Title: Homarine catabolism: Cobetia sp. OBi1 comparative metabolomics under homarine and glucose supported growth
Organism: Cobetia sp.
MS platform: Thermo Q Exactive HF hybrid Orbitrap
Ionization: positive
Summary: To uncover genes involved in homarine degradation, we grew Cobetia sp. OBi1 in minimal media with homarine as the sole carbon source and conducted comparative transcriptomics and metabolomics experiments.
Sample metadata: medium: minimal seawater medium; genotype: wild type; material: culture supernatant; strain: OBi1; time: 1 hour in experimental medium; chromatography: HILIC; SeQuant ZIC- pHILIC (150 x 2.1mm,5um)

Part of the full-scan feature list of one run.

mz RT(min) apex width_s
242.105 11.19 2.0e4 10
381.080 11.19 1.8e4 14
82.066 11.19 1.7e4 19
140.057 11.20 4.1e4 133
207.999 11.20 2.4e4 19
85.029 11.20 2.2e4 12
167.093 11.20 2.2e4 20
249.016 11.20 2.0e4 9
171.077 11.22 7.3e4 18
170.043 11.22 4.7e4 15
214.007 11.22 3.4e4 18
240.104 11.22 2.3e4 24
191.111 11.22 1.8e4 16
227.034 11.23 3.6e4 16
233.039 11.25 2.4e4 16
155.155 11.28 4.2e4 34
478.866 11.28 2.9e4 86
219.098 11.28 2.1e4 17
227.212 11.30 1.9e4 21
76.040 11.33 6.3e4 7
84.064 11.36 1.6e5 9
146.093 11.37 1.1e5 15
416.862 11.37 2.1e4 71
71.050 11.37 1.9e4 73
164.971 11.37 1.7e4 7
346.010 11.39 5.8e4 20
90.056 11.44 1.4e5 15
161.129 11.44 3.1e4 106
195.123 11.44 2.4e4 51
126.055 11.44 1.9e4 28
76.040 11.46 9.5e4 12
220.082 11.46 1.9e4 12
111.092 11.47 1.5e5 5
162.076 11.47 2.7e4 21
103.051 11.49 5.8e4 13
278.904 11.50 5.6e4 62
158.082 11.50 3.8e4 12
144.928 11.50 3.5e4 40
356.881 11.50 3.0e4 34
189.114 11.50 1.8e4 28
134.045 11.52 8.4e4 20
175.108 11.52 7.8e4 17
300.977 11.52 3.5e4 41
87.045 11.52 1.9e4 17
128.954 11.53 1.3e5 53
109.102 11.53 1.8e4 72
381.080 11.56 1.8e4 31
117.066 11.58 6.5e4 22
474.894 11.58 5.6e4 70
360.150 11.58 4.2e4 60
242.223 11.58 3.3e4 55
302.103 11.58 3.2e4 88
204.033 11.58 3.0e4 29
294.973 11.58 3.0e4 30
382.877 11.58 2.5e4 59
81.045 11.60 9.9e4 329
318.080 11.60 3.8e4 73
82.053 11.60 2.6e4 220
128.071 11.60 1.9e4 117
268.155 11.61 1.8e4 4
355.935 11.61 1.7e4 40
313.997 11.64 5.2e4 159
366.109 11.64 3.5e4 60
106.053 11.64 3.4e4 44
470.938 11.64 1.7e4 16
218.937 11.66 3.5e4 41
552.872 11.66 3.0e4 71
105.075 11.67 7.0e4 44
278.995 11.69 4.8e4 33
84.064 11.71 1.6e5 8
118.087 11.71 1.5e5 213
106.066 11.71 2.5e4 23
369.135 11.71 1.9e4 40
168.029 11.71 1.7e4 19
475.894 11.71 1.7e4 46
96.056 11.72 7.4e4 18
120.056 11.72 5.2e4 10
85.052 11.72 4.7e4 12
123.056 11.72 4.6e4 18
107.061 11.72 4.6e4 19
113.046 11.72 2.9e4 24
125.091 11.72 2.6e4 91
144.081 11.72 2.3e4 27
547.916 11.72 2.1e4 11
240.070 11.72 1.8e4 5
135.067 11.72 1.8e4 7
126.078 11.74 2.7e4 18
159.023 11.74 2.7e4 15
163.098 11.74 2.3e4 98
120.081 11.74 2.0e4 13
115.095 11.74 2.0e4 44
230.140 11.74 1.8e4 62
391.961 11.75 6.9e4 77
227.212 11.75 2.5e4 24
233.056 11.75 2.4e4 26
358.202 11.75 2.2e4 22
413.988 11.75 1.9e4 26
134.072 11.75 1.9e4 43
126.055 11.75 1.9e4 19
176.103 11.77 6.4e4 20
245.075 11.77 2.3e4 14
85.040 11.77 1.9e4 82
71.061 11.79 1.5e5 47
354.012 11.79 2.4e4 11
86.097 11.80 2.7e4 23
429.017 11.80 2.6e4 35
120.066 11.80 1.9e4 15
100.051 11.83 1.9e4 42
262.140 11.85 3.7e4 13
293.031 11.85 2.2e4 16
338.057 11.85 1.8e4 42
159.031 11.85 1.8e4 25
125.083 11.87 9.8e4 80
119.061 11.87 2.4e4 27
124.076 11.87 1.9e4 54
92.071 11.87 1.7e4 75
201.033 11.90 5.6e4 15
371.093 11.90 1.8e4 15
260.056 11.91 1.5e5 14
127.026 11.91 9.4e4 16
216.995 11.91 8.6e4 17
243.060 11.91 5.7e4 15
323.057 11.91 3.3e4 20
216.096 11.91 2.3e4 8
126.103 11.91 2.2e4 31
311.057 11.91 1.9e4 11
456.883 11.91 1.8e4 75
162.009 11.91 1.7e4 178
227.082 11.93 6.1e4 15
286.096 11.93 5.1e4 12
189.005 11.93 4.8e4 16
469.939 11.93 4.5e4 67
195.013 11.93 4.3e4 13
202.033 11.93 3.2e4 13
282.031 11.93 2.1e4 26
134.097 11.93 2.0e4 58
270.149 11.93 1.7e4 18
182.997 11.93 1.7e4 14
167.023 11.95 1.3e5 16
73.077 11.95 1.0e5 154
396.917 11.95 6.2e4 70
101.108 11.95 3.2e4 80
275.135 11.95 2.9e4 9
349.018 11.95 2.8e4 14
172.025 11.95 2.7e4 14
299.155 11.95 2.3e4 10
247.129 11.95 2.1e4 8
145.986 11.95 1.9e4 69
314.147 11.95 1.9e4 78
108.045 11.95 1.9e4 22
111.092 11.96 1.4e5 27
190.057 11.96 3.5e4 11
392.961 11.96 1.8e4 13
144.102 11.96 1.8e4 107
75.101 11.98 1.5e5 9
226.048 11.98 4.2e4 15
265.041 11.98 2.6e4 16
335.979 11.98 2.5e4 35
536.166 11.98 2.2e4 45
224.015 11.98 2.0e4 16
277.054 11.99 2.6e4 22
113.108 12.01 1.5e5 49
75.101 12.02 1.5e5 20
105.043 12.02 8.8e4 121
221.017 12.02 1.9e4 163
334.090 12.04 1.8e4 50
62.983 12.06 8.0e4 75
71.061 12.07 1.2e5 13
317.046 12.12 2.7e4 18
100.113 12.14 1.1e5 179
400.888 12.14 8.0e4 88
140.959 12.14 2.4e4 29
95.025 12.15 1.1e5 21
375.117 12.15 2.0e4 39
356.881 12.15 2.0e4 24
399.891 12.18 2.2e4 13
402.885 12.18 1.7e4 11
95.061 12.20 1.3e5 6
452.882 12.20 2.2e4 26
300.885 12.20 1.9e4 12
299.943 12.22 2.0e4 27
261.076 12.22 1.9e4 12
240.104 12.28 1.9e4 59
188.129 12.33 2.0e4 24
300.159 12.33 1.9e4 22
273.254 12.33 1.8e4 75
111.092 12.36 1.2e5 19
399.128 12.36 9.9e4 18
433.104 12.36 3.9e4 16
75.101 12.38 1.4e5 29
101.072 12.38 1.0e5 21
461.129 12.38 6.2e4 16
483.111 12.38 3.0e4 15
196.108 12.39 5.9e4 38
393.120 12.42 1.0e5 14
615.246 12.42 8.3e4 11
731.304 12.42 5.1e4 11
417.126 12.42 4.3e4 16
379.151 12.42 3.4e4 15
726.347 12.42 2.4e4 9
588.234 12.42 1.9e4 12
371.187 12.44 6.7e4 15
637.227 12.44 2.0e4 14
418.160 12.45 8.8e4 15
415.102 12.45 1.8e4 7
563.092 12.45 1.7e4 14
434.138 12.47 8.0e4 15
323.057 12.47 1.9e4 21
86.061 12.49 1.2e5 16
103.062 12.50 1.8e4 29
234.186 12.58 1.8e4 113
71.061 12.61 1.3e5 73
136.950 12.61 1.8e4 39
137.984 12.64 8.0e4 84
62.983 12.72 1.1e5 47
478.866 12.74 1.7e4 29
112.062 12.75 1.1e5 24
375.938 12.75 2.0e4 34
85.052 12.75 1.9e4 17
134.097 12.75 1.9e4 26
99.092 12.75 1.8e4 86
78.956 12.77 3.3e4 45
301.068 12.77 2.4e4 31
95.061 12.79 1.5e5 54
144.928 12.79 6.5e4 66
322.911 12.79 3.2e4 28
106.053 12.80 3.5e4 55
382.878 12.80 2.1e4 34
401.888 12.80 2.1e4 30
151.098 12.85 1.9e4 112
375.117 12.85 1.7e4 70
142.948 12.87 1.8e4 27
290.976 12.87 1.7e4 27
125.038 12.88 9.4e4 146
86.061 12.90 1.1e5 24
241.110 12.90 2.0e4 75
111.092 12.91 1.2e5 36
98.985 12.91 1.9e4 45
100.076 12.95 1.6e5 55
179.011 12.95 2.0e4 31
159.149 12.95 1.7e4 44
125.083 12.96 8.3e4 29
95.025 12.98 9.7e4 38
90.092 12.99 1.2e5 27
106.053 12.99 3.3e4 92
542.915 12.99 1.8e4 19
168.946 12.99 1.8e4 37
101.072 13.02 1.0e5 47
75.101 13.04 1.4e5 11
73.077 13.04 1.3e5 72
288.995 13.04 2.0e4 20
536.166 13.04 1.8e4 86
323.002 13.04 1.8e4 15
140.071 13.06 1.8e4 153
75.101 13.11 1.3e5 5
321.967 13.11 3.3e4 24
247.968 13.11 2.0e4 19
465.986 13.12 2.7e4 11
305.990 13.14 3.6e4 19
362.994 13.14 2.8e4 19
270.041 13.14 2.6e4 19
284.921 13.14 1.9e4 20
113.108 13.15 1.5e5 30
262.939 13.15 4.0e4 22
347.017 13.15 3.1e4 18
246.965 13.17 1.5e5 22
348.050 13.17 8.9e4 20
364.028 13.17 8.4e4 21
470.941 13.17 5.6e4 16
268.947 13.17 3.9e4 26
485.065 13.17 2.9e4 17
387.939 13.17 2.3e4 19
307.024 13.17 1.9e4 17
95.061 13.18 1.3e5 16
448.959 13.18 2.3e4 14
524.905 13.18 2.0e4 24
602.882 13.20 2.0e4 20
309.974 13.20 1.9e4 23
95.025 13.34 9.2e4 27
122.007 13.36 7.3e4 94
136.950 13.36 2.0e4 19
278.996 13.36 1.7e4 15
163.033 13.38 3.2e4 33
399.891 13.38 1.9e4 22
317.046 13.38 1.8e4 22
203.956 13.41 3.7e4 28
202.922 13.41 3.3e4 16
168.946 13.41 2.0e4 21
290.975 13.41 1.8e4 17
94.046 13.43 8.1e4 220
197.009 13.43 4.3e4 69
162.929 13.43 3.5e4 18
186.944 13.43 3.4e4 18
212.986 13.43 1.8e4 24
230.917 13.44 2.4e4 35
208.935 13.46 4.5e4 74
120.973 13.46 3.8e4 27
96.958 13.46 3.0e4 22
210.930 13.47 2.4e4 41
249.961 13.47 1.9e4 42
336.326 13.49 4.2e4 6
246.243 13.49 2.1e4 87
180.109 13.50 1.9e4 68
110.072 13.52 8.9e4 65
85.052 13.52 5.1e4 7
334.090 13.52 2.5e4 14
318.113 13.52 2.4e4 29
96.056 13.54 7.3e4 23
120.056 13.54 5.0e4 9
134.097 13.54 2.3e4 6
86.097 13.54 2.3e4 22
159.023 13.54 1.9e4 12
382.877 13.54 1.9e4 19
126.055 13.54 1.7e4 16
135.067 13.54 1.7e4 9
84.081 13.55 2.1e4 39
164.921 13.57 1.1e5 23
144.081 13.57 2.2e4 8
204.913 13.57 2.0e4 21
357.099 13.57 1.8e4 37
224.979 13.58 6.9e4 23
240.957 13.58 4.8e4 25
223.945 13.60 3.5e4 20
75.101 13.61 1.4e5 31
73.077 13.61 1.3e5 47
222.950 13.61 2.4e4 35
140.144 13.61 1.8e4 291
71.061 13.63 1.5e5 8
86.061 13.63 1.2e5 82
126.078 13.63 2.0e4 72
239.923 13.66 2.8e4 22
71.050 13.66 1.8e4 43
101.072 13.68 1.1e5 28
299.155 13.68 2.1e4 23
75.101 13.72 1.2e5 6
276.976 13.72 2.1e4 11
122.548 13.74 3.1e4 28
180.895 13.74 3.1e4 22
134.967 13.74 2.2e4 10
111.092 13.76 1.3e5 50
184.949 13.76 3.0e4 12
188.948 13.76 2.8e4 67
354.051 13.76 2.3e4 15
268.993 13.76 2.0e4 26
381.038 13.77 3.3e4 25
217.007 13.77 2.0e4 11
92.071 13.79 2.2e4 10
216.096 13.80 1.9e4 26
284.870 13.80 1.8e4 17
75.094 13.80 1.8e4 14
338.925 13.82 4.7e4 15
257.092 13.82 3.3e4 8
322.947 13.83 3.3e4 19
270.149 13.83 2.9e4 21
98.985 13.83 1.7e4 53
158.913 13.85 3.2e4 22
191.010 13.85 2.6e4 25
75.101 13.87 1.2e5 11
111.092 13.88 1.3e5 67
257.933 13.88 5.3e4 24
220.916 13.88 3.6e4 26
276.965 13.88 3.4e4 22
366.910 13.88 3.3e4 19
105.045 13.90 3.8e4 154
301.049 13.90 3.1e4 17
245.025 13.90 2.0e4 35
310.045 13.91 2.0e4 82
602.915 13.91 2.0e4 15
465.927 13.93 5.6e4 14
470.882 13.93 3.2e4 19
93.045 13.93 1.8e4 4
391.959 13.94 5.2e4 20
230.996 13.94 4.3e4 13
323.057 13.94 2.4e4 32
580.921 13.94 2.1e4 15
221.008 13.94 2.1e4 44
141.139 13.94 1.8e4 80
317.992 13.96 2.7e4 24
695.915 13.96 2.0e4 13
84.064 13.98 1.5e5 6
481.904 13.98 3.9e4 14
712.954 13.98 3.8e4 11
179.010 13.98 3.1e4 24
235.951 13.98 2.0e4 18
716.847 13.98 1.7e4 15
95.025 13.99 9.5e4 27
593.005 13.99 7.3e4 11
363.016 13.99 6.8e4 11
478.011 13.99 5.9e4 11
597.960 13.99 4.0e4 13
186.055 13.99 3.9e4 20
707.999 13.99 3.9e4 11
482.966 13.99 3.9e4 14
250.018 13.99 2.2e4 11
244.024 14.01 1.3e5 46
596.898 14.01 3.5e4 11
822.992 14.01 1.9e4 8
354.337 14.03 2.5e4 7
412.390 14.03 2.3e4 8
113.108 14.04 1.5e5 9
